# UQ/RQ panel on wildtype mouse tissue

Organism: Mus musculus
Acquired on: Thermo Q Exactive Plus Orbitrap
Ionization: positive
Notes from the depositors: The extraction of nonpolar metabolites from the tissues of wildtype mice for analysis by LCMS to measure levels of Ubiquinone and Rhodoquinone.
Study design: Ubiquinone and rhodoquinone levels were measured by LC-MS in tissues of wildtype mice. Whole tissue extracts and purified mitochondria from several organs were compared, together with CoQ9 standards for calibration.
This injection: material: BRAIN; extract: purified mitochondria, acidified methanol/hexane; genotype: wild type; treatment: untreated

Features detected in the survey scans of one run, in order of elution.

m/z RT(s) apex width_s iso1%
745.593 586 6.5e4 7 -
908.453 586 4.6e4 2 -
610.333 586 3.3e4 5 -
777.554 586 2.9e4 6 -
828.694 586 2.3e4 11 -
874.489 587 6.4e4 7 -
780.553 587 4.6e4 5 -
964.522 587 2.5e4 2 -
822.641 587 7.6e4 7 -
898.482 587 3.6e4 3 -
802.467 587 3.3e4 2 -
773.629 587 2.4e4 2 -
951.761 587 2.4e4 7 -
816.564 587 1.0e5 53 -
915.430 587 4.3e4 2 -
799.675 587 3.9e4 5 -
775.614 587 3.3e4 3 -
959.490 587 3.0e4 1 -
826.565 587 6.6e4 29 -
796.616 587 6.0e4 7 -
938.532 587 4.8e4 3 -
914.454 587 3.8e4 8 -
920.503 587 3.4e4 1 -
931.454 587 4.3e4 4 -
979.414 587 3.5e4 2 -
649.520 587 7.9e4 15 -
949.521 587 7.7e4 8 -
971.437 587 6.3e4 3 65
851.483 587 6.0e4 8 -
748.608 587 6.7e4 5 -
975.406 587 6.5e4 5 61
917.446 587 5.7e4 4 -
950.511 587 4.7e4 6 -
891.617 587 4.1e4 2 -
824.633 587 3.6e4 3 -
929.435 587 2.6e4 2 -
718.567 587 2.2e4 11 -
967.491 588 9.3e4 13 -
940.445 588 7.0e4 4 -
970.487 588 5.7e4 4 -
772.603 588 4.9e4 7 -
959.470 588 3.5e4 4 -
914.581 588 3.3e4 3 -
872.715 588 3.2e4 2 -
974.449 588 2.9e4 2 -
940.471 588 7.7e4 3 -
982.486 588 4.3e4 8 -
964.492 588 3.6e4 2 -
875.745 588 3.6e4 5 -
827.557 588 3.3e4 12 -
884.516 588 7.1e4 2 -
977.430 588 6.4e4 2 -
939.462 588 6.2e4 11 -
891.468 588 5.6e4 4 -
800.666 588 4.8e4 9 -
859.415 588 4.7e4 2 56
963.495 588 2.6e4 2 -
760.219 588 2.4e4 4 -
781.559 588 2.3e4 8 -
827.695 588 2.3e4 16 -
926.518 588 9.1e4 6 -
930.593 588 5.4e4 3 -
913.449 588 3.5e4 1 -
799.540 588 3.3e4 6 -
865.596 588 2.8e4 11 -
984.484 588 2.6e4 5 -
907.602 588 8.4e4 2 -
994.512 588 4.9e4 4 -
996.515 588 4.5e4 3 -
953.440 588 3.7e4 1 -
980.457 588 3.6e4 2 -
872.450 588 3.4e4 2 -
908.471 588 3.3e4 3 -
936.505 588 3.2e4 3 -
742.552 588 2.6e4 2 -
962.472 588 2.4e4 2 -
917.470 588 6.0e4 8 -
998.499 588 4.0e4 3 -
921.487 588 3.4e4 1 79
883.532 589 1.1e5 16 -
879.504 589 4.5e4 4 -
913.433 589 3.3e4 7 -
609.524 589 2.8e4 10 -
899.730 589 2.5e4 6 -
850.479 589 9.8e4 15 -
784.506 589 9.5e4 1 -
650.522 589 3.8e4 12 -
632.647 589 3.6e4 5 -
853.466 589 3.3e4 3 -
954.481 589 2.7e4 4 -
859.531 589 1.0e5 4 -
856.401 589 6.4e4 4 -
798.523 589 4.6e4 7 46
992.503 589 4.0e4 3 -
862.547 589 3.7e4 1 -
922.510 589 2.8e4 2 -
812.226 589 2.3e4 8 -
860.549 589 5.5e4 5 -
935.533 589 4.3e4 5 -
833.730 589 2.5e4 1 -
